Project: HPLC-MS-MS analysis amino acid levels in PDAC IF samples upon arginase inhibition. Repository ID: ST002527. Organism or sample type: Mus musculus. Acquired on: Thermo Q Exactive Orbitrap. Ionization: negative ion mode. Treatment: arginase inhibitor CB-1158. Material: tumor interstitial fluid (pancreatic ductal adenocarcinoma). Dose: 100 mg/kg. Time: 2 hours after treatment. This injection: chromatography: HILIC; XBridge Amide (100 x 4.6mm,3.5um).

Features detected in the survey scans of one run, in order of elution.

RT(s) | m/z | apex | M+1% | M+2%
882 | 129.056 | 4.1e5 | - | -
882 | 89.034 | 9.0e4 | - | -
882 | 125.900 | 6.4e4 | - | -
882 | 89.417 | 5.2e4 | - | -
882 | 89.014 | 5.2e4 | - | -
882 | 88.635 | 4.9e4 | - | -
882 | 398.032 | 2.0e4 | - | -
882 | 362.715 | 1.9e4 | - | -
882 | 89.084 | 1.6e4 | - | -
883 | 122.025 | 7.9e4 | - | -
883 | 114.936 | 3.6e4 | - | -
885 | 89.015 | 7.5e4 | - | -
885 | 88.994 | 4.3e4 | - | -
885 | 89.114 | 2.5e4 | - | -
885 | 298.949 | 1.6e4 | - | -
888 | 60.020 | 3.7e4 | - | -
889 | 92.035 | 1.8e5 | - | -
892 | 98.967 | 5.2e5 | - | -
